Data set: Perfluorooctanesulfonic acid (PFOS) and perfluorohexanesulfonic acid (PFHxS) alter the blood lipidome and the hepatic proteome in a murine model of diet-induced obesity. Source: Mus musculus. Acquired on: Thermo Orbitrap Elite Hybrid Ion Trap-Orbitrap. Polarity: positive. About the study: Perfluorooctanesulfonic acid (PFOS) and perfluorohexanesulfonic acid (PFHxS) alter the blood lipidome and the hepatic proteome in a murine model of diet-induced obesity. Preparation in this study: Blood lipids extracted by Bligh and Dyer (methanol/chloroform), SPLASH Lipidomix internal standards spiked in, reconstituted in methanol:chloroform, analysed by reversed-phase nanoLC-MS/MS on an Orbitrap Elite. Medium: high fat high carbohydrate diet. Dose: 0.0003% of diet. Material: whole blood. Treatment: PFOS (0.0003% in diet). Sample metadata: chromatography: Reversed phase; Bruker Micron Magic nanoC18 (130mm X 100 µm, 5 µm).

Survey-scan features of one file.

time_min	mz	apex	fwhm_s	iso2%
0.65	392.288	1.3e3	23	-
0.65	1253.724	6.5e2	36	-
0.67	1081.758	6.0e2	32	-
0.70	1143.774	8.2e2	31	-
0.75	1325.723	1.3e3	56	-
0.75	1461.700	9.2e2	51	-
0.75	1202.726	8.0e2	20	-
0.77	1168.747	7.3e2	27	-
0.77	1603.692	6.9e2	50	-
0.77	1416.720	6.8e2	42	-
0.77	464.150	6.5e2	19	-
0.77	1512.696	6.1e2	31	-
0.85	523.140	7.4e2	26	-
0.85	614.179	7.0e2	40	-
0.85	436.879	7.0e2	16	-
0.91	1032.770	9.3e2	23	-
0.96	981.774	1.1e3	47	-
0.99	794.802	1.5e3	14	-
0.99	879.779	1.2e3	17	-
0.99	930.777	1.0e3	48	-
0.99	1066.752	8.2e2	42	-
1.01	600.869	7.3e3	7	-
1.01	872.818	6.5e3	7	-
1.01	685.846	6.1e3	10	-
1.01	730.827	5.4e3	7	-
1.01	515.891	5.4e3	7	-
1.01	821.820	4.9e3	7	-
1.01	645.849	4.7e3	7	-
1.01	566.812	4.7e3	7	-
1.01	1008.793	4.7e3	7	-
1.01	866.801	4.5e3	9	-
1.01	464.894	4.3e3	9	-
1.01	957.795	4.0e3	10	-
1.01	815.804	3.8e3	12	-
1.01	1002.776	3.5e3	7	-
1.01	651.790	3.4e3	13	-
1.01	634.849	3.3e3	10	-
1.01	679.829	2.9e3	4	-
1.01	594.852	2.8e3	9	-
1.01	1093.770	2.7e3	4	-
1.01	1138.750	2.6e3	7	-
1.01	951.778	2.5e3	7	-
1.01	736.768	2.4e3	4	-
1.01	702.787	2.1e3	10	-
1.01	657.822	1.9e3	7	-
1.01	1087.753	1.9e3	4	-
1.01	742.800	1.5e3	7	-
1.01	509.874	1.5e3	9	-
1.01	651.806	1.4e3	10	-
1.01	793.797	1.4e3	12	-
1.01	974.735	1.3e3	17	-
1.01	622.836	1.2e3	4	-
1.01	521.848	1.2e3	10	-
1.01	376.899	1.2e3	10	-
1.01	1223.729	1.2e3	10	-
1.01	733.826	9.1e2	16	-
1.01	1365.721	8.7e2	43	-
1.01	461.877	8.7e2	11	-
1.01	623.762	8.6e2	11	-
1.01	572.845	8.0e2	25	-
1.01	869.801	7.1e2	20	-
1.01	682.829	7.1e2	7	-
1.01	894.785	6.3e2	24	-
1.03	781.824	6.3e3	9	-
1.03	1059.789	6.1e3	10	-
1.03	560.871	3.9e3	37	-
1.03	1053.772	3.6e3	14	-
1.03	1195.764	3.1e3	51	-
1.03	1189.747	3.1e3	9	-
1.03	1144.766	3.1e3	7	-
1.03	1331.740	2.3e3	13	-
1.03	379.916	1.9e3	9	-
1.03	1274.726	1.7e3	23	-
1.03	1280.743	1.6e3	22	-
1.03	617.809	1.2e3	14	-
1.03	708.820	1.2e3	16	-
1.03	844.794	1.1e3	27	-
1.03	1141.751	9.5e2	20	-
1.03	1467.716	9.0e2	51	-
1.03	1410.702	8.7e2	42	-
1.03	1005.777	6.9e2	20	-
1.08	785.825	1.3e3	12	-
1.08	972.797	1.0e3	9	-
1.11	921.800	8.2e2	33	-
1.11	830.805	8.2e2	11	-
1.11	649.850	6.5e2	7	-
1.13	1052.778	9.3e2	11	-
1.16	968.795	7.1e3	12	-
1.16	832.821	6.6e3	15	-
1.16	1246.762	5.9e3	11	-
1.16	696.846	5.5e3	17	-
1.16	1104.770	5.1e3	12	-
1.16	1240.745	5.0e3	11	-
1.16	1382.736	3.6e3	7	-
1.16	1376.720	3.3e3	7	-
1.16	724.830	2.5e3	11	-
1.16	1512.694	1.8e3	7	-
1.16	1518.711	1.6e3	7	-
1.16	1654.686	1.5e3	11	-
1.16	1234.728	1.5e3	8	-
1.16	1058.795	1.4e3	11	-
1.16	784.824	1.3e3	11	-
1.16	1268.730	1.3e3	11	-
1.16	753.784	1.1e3	14	-
1.16	1194.770	1.1e3	7	-
1.16	922.821	1.1e3	22	-
1.16	1370.703	1.1e3	7	-
1.16	786.846	9.9e2	11	-
1.16	980.770	9.1e2	11	-
1.16	1297.683	9.0e2	11	-
1.16	916.805	8.5e2	10	-
1.16	1188.752	8.4e2	8	-
1.16	889.759	6.7e2	11	-
1.19	566.888	6.0e3	15	-
1.19	996.779	1.5e3	11	-
1.19	1132.754	1.5e3	11	-
1.19	860.806	1.4e3	11	-
1.19	920.798	1.4e3	7	-
1.19	1025.733	1.1e3	14	-
1.19	1161.709	1.1e3	8	-
1.19	648.849	1.0e3	11	-
1.19	1056.774	9.6e2	11	-
1.19	431.917	7.2e2	31	-
1.22	817.212	7.2e2	15	-
1.24	395.083	3.9e3	6	-
1.24	483.076	1.1e3	21	-
1.24	450.873	8.7e2	23	-
1.24	466.140	8.4e2	12	-
1.24	689.159	6.7e2	20	-
1.24	469.329	6.6e2	14	-
1.27	615.139	1.9e3	13	-
1.27	414.839	7.4e2	12	-
1.27	464.150	6.3e2	11	-
1.29	452.870	1.9e3	27	-
1.29	424.897	1.2e3	37	-
1.32	436.879	7.8e2	25	-
1.32	395.062	7.3e2	53	-
1.34	760.821	1.3e3	18	-
1.34	618.830	9.9e2	10	-
1.34	601.087	9.5e2	24	-
1.34	890.780	8.9e2	6	-
1.34	624.847	8.4e2	9	-
1.36	588.855	9.8e2	12	-
1.41	787.841	1.6e3	10	-
1.41	515.891	1.4e3	9	-
1.41	923.816	1.2e3	12	-
1.41	651.866	1.1e3	10	-
1.41	600.868	1.1e3	10	-
1.41	509.874	1.0e3	16	-
1.41	1059.790	9.4e2	7	-
1.41	872.818	8.9e2	12	-
1.44	730.827	1.5e3	9	-
1.44	736.843	1.2e3	10	-
1.44	456.864	8.8e2	23	-
1.44	537.858	8.1e2	7	-
1.44	594.852	6.9e2	6	-
1.46	866.801	1.1e3	9	-
1.48	645.849	2.0e3	15	-
1.48	917.798	1.4e3	15	-
1.48	1002.775	9.0e2	9	-
1.48	1053.773	8.7e2	10	-
1.51	781.824	2.0e3	15	-
1.51	1183.731	9.8e2	17	-
1.51	1047.756	8.0e2	13	-
1.51	911.781	7.9e2	13	-
1.71	372.319	1.0e3	66	-
1.71	766.882	8.3e2	19	-
1.71	654.143	6.1e2	16	-
1.74	570.985	1.4e3	29	-
1.74	616.891	1.3e3	23	-
1.74	483.076	7.3e2	29	-
1.74	364.974	6.0e2	22	-
1.77	494.932	3.6e3	29	-
1.77	554.854	2.3e3	32	-
1.77	630.907	2.1e3	30	-
1.77	480.917	2.0e3	30	-
1.77	536.979	1.1e3	18	-
1.77	635.052	7.7e2	26	-
1.77	746.849	7.4e2	31	-
1.77	542.953	6.4e2	28	-
1.77	688.949	6.1e2	23	-
1.79	512.943	2.6e3	27	-
1.79	572.865	2.0e3	30	-
1.79	524.943	1.2e3	27	-
1.79	556.969	9.7e2	24	-
1.79	508.948	8.8e2	35	-
1.79	616.140	8.3e2	67	-
1.79	432.068	7.2e2	24	-
1.79	822.902	7.1e2	9	-
1.79	526.958	6.2e2	23	-
1.83	454.901	4.9e3	28	-
1.83	436.890	4.0e3	31	-
1.83	498.927	1.6e3	30	-
1.83	448.099	1.1e3	60	-
1.83	438.923	1.0e3	26	-
1.83	582.103	1.0e3	206	-
1.83	552.974	9.7e2	36	-
1.83	418.879	6.8e2	38	-
1.83	353.066	6.4e2	16	-
1.83	672.954	6.3e2	18	-
1.85	653.143	8.0e2	35	-
1.88	855.207	3.0e3	10	58
1.88	889.233	2.0e3	11	54
1.88	465.083	1.3e3	33	-
1.88	670.174	1.1e3	40	-
1.88	428.101	9.8e2	10	-
1.88	427.084	8.9e2	8	-
1.88	469.081	7.2e2	36	-
1.88	727.143	6.8e2	10	-
1.93	776.232	4.9e3	10	43
1.93	547.118	4.5e3	10	-
1.93	1073.307	4.3e3	8	43
1.93	1038.270	4.0e3	10	60
1.93	741.195	3.7e3	18	45
1.93	1037.270	3.6e3	10	-
1.93	1072.307	3.6e3	11	-
1.93	834.220	3.0e3	10	51
1.93	428.074	2.3e3	10	-
1.93	963.251	2.1e3	8	56
1.93	924.269	2.1e3	10	-
1.93	852.230	2.0e3	11	51
1.93	437.079	1.9e3	8	-
1.93	1112.289	1.9e3	10	51
1.93	998.289	1.9e3	8	81
1.93	510.108	1.8e3	11	-
1.93	584.127	1.6e3	8	-
1.93	399.080	1.6e3	10	-
1.93	1111.289	1.6e3	10	-
1.93	621.136	1.4e3	10	-
1.93	1187.308	1.3e3	10	-
1.93	1147.326	1.3e3	8	-
1.93	473.099	1.3e3	10	-
1.93	511.108	1.3e3	11	-
1.93	702.213	1.2e3	10	-
1.93	799.182	1.1e3	13	-
1.93	658.646	9.8e2	10	-
1.93	513.095	9.4e2	31	-
1.93	475.236	9.1e2	29	-
1.93	1186.309	8.8e2	11	-
1.93	1221.346	8.5e2	8	-
1.93	725.164	7.3e2	19	-
1.93	402.981	7.3e2	29	-
1.93	1260.328	7.0e2	10	-
1.93	543.224	6.5e2	26	-
1.97	374.102	1.5e3	118	-
1.97	455.268	7.3e2	35	-
1.97	760.220	6.3e2	67	-
1.99	355.019	2.9e3	28	-
1.99	450.113	9.8e2	10	-
1.99	358.049	8.0e2	64	-
1.99	702.823	6.4e2	25	-
1.99	447.347	6.2e2	45	-
2.01	529.072	6.6e3	31	21
2.01	363.111	1.2e3	31	-
2.01	681.228	6.7e2	65	-
2.04	455.054	2.5e3	33	-
2.04	596.132	1.4e3	67	-
2.04	674.852	1.0e3	49	-
2.04	720.833	9.3e2	42	-
2.06	411.028	1.1e3	31	-
2.06	466.140	9.9e2	49	-
2.06	604.092	7.9e2	31	-
2.06	433.889	7.2e2	38	-
2.09	397.096	2.1e3	29	-
2.09	431.892	8.2e2	53	-
2.09	375.101	7.6e2	29	-
2.09	449.096	7.1e2	55	-
2.09	356.279	6.9e2	10	-
2.09	363.022	6.3e2	53	-
2.11	434.882	2.9e3	45	-
2.11	436.879	9.6e2	26	-
2.11	523.141	8.7e2	10	-
2.13	371.315	4.1e3	62	-
2.13	603.091	2.0e3	34	-
2.13	540.159	1.2e3	68	-
2.13	624.236	1.0e3	27	-
2.13	433.047	7.9e2	50	-
2.13	598.129	7.2e2	14	-
2.16	436.590	8.8e2	10	-
2.16	614.178	6.9e2	24	-
2.16	419.995	6.0e2	42	-
2.18	522.113	1.8e3	42	-
2.18	654.124	1.0e3	67	-
2.18	524.132	9.5e2	45	-
2.18	388.128	9.3e2	36	-
2.18	375.077	8.3e2	65	-
2.21	684.203	4.8e3	126	39
2.21	449.121	1.6e3	75	-
2.21	401.984	9.2e2	59	-
2.21	597.133	8.9e2	106	-
2.23	374.080	1.2e3	62	-
2.23	655.122	9.4e2	19	-
2.23	534.191	6.6e2	100	-
2.23	671.171	6.2e2	9	-
2.25	826.804	4.2e3	16	-
2.25	1234.728	4.0e3	28	-
2.25	962.778	3.0e3	39	-
2.25	810.826	2.1e3	43	-
2.25	828.837	2.0e3	27	-
2.25	708.840	1.0e3	18	-
2.25	1092.737	8.9e2	28	-
2.25	1102.771	7.2e2	27	-
2.25	517.159	6.7e2	18	-
2.25	368.903	6.5e2	23	-
2.25	433.089	6.5e2	83	-
2.25	956.762	6.3e2	13	-
2.25	946.802	6.2e2	23	-
2.25	932.867	6.1e2	20	-
2.28	1098.753	2.4e3	38	-
2.28	1118.747	9.7e2	26	-
2.28	960.899	8.3e2	31	-
2.28	608.210	7.5e2	54	-
2.30	690.829	2.2e3	45	-
2.30	1228.712	1.0e3	13	-
2.38	433.065	6.4e2	80	-
2.45	523.114	7.5e2	78	-
2.49	450.171	6.2e2	26	-
2.51	537.695	1.3e3	28	-
2.51	1364.687	8.1e2	26	-
2.60	1132.735	8.0e2	25	-
2.60	538.197	7.2e2	26	-
2.62	1268.712	6.3e2	16	-
2.65	1183.731	2.1e3	28	-
2.65	1156.713	6.6e2	22	-
2.65	1041.740	6.2e2	13	-
2.67	911.781	2.3e3	21	-
2.67	1053.773	1.5e3	24	-
2.67	697.850	7.8e2	26	-
2.67	1105.716	7.8e2	18	-
2.67	1241.692	7.0e2	14	-
2.69	1104.770	1.7e3	19	-
2.69	833.766	8.7e2	13	-
2.69	884.763	7.4e2	14	-
2.72	775.807	1.1e3	26	-
2.72	1319.707	1.1e3	28	-
2.72	1189.749	9.2e2	19	-
2.72	860.785	8.3e2	16	-
2.72	1292.688	6.8e2	17	-
2.72	1313.690	6.7e2	22	-
2.72	1138.750	6.5e2	18	-
2.74	430.914	2.6e3	27	-
2.74	917.798	2.5e3	18	-
2.74	968.795	2.5e3	26	-
2.74	839.783	1.4e3	17	-
2.74	703.808	1.3e3	19	-
2.74	651.866	1.3e3	22	-
2.74	594.851	9.9e2	14	-
2.74	1370.704	9.3e2	22	-
2.74	969.740	9.2e2	9	-
2.74	1240.746	8.6e2	22	-
2.74	1026.754	8.4e2	12	-
2.74	588.856	6.5e2	37	-
2.77	696.846	5.8e3	31	-
2.77	560.872	4.1e3	30	-
2.77	566.889	1.9e3	21	-
2.77	787.841	1.6e3	21	-
2.77	1047.756	1.5e3	27	-
2.77	754.805	1.5e3	26	-
2.77	866.800	1.3e3	23	-
2.77	736.842	1.2e3	18	-
2.77	974.813	1.1e3	22	-
2.77	1002.775	1.1e3	22	-
2.77	890.780	9.3e2	30	-
2.77	996.759	8.6e2	18	-
2.77	975.757	8.3e2	13	-
2.77	872.817	8.1e2	28	-
2.77	1111.733	7.6e2	14	-
2.79	832.821	3.9e3	26	-
2.79	781.824	3.6e3	24	-
2.79	645.849	3.5e3	22	-
2.79	618.830	2.0e3	17	-
2.79	730.826	1.9e3	21	-
2.79	515.891	1.6e3	18	-
2.79	702.863	1.5e3	25	-
2.79	639.832	8.9e2	23	-
2.79	815.802	7.2e2	14	-
2.79	1020.739	7.2e2	18	-
2.79	924.759	7.0e2	10	-
2.79	748.788	6.3e2	22	-
2.79	482.855	6.0e2	22	-
2.81	838.838	1.4e3	33	-
2.81	509.874	1.1e3	24	-
2.81	600.866	8.8e2	19	-
2.81	1110.788	6.3e2	21	-
2.84	709.824	7.3e2	17	-
2.84	567.833	7.2e2	21	-
2.84	685.843	6.3e2	9	-
2.86	464.150	6.6e2	8	-
2.86	969.800	6.1e2	14	-
2.89	1059.791	6.6e2	16	-
2.92	469.329	8.2e2	25	-
2.94	393.297	6.6e3	37	-
2.94	566.071	6.5e2	22	-
2.97	531.069	7.3e2	23	-
2.99	850.251	5.2e3	23	-
2.99	476.199	1.1e3	30	-
2.99	456.864	8.4e2	32	-
2.99	1038.270	7.2e2	18	-
3.02	543.117	1.6e3	37	-
3.02	527.069	1.5e3	47	-
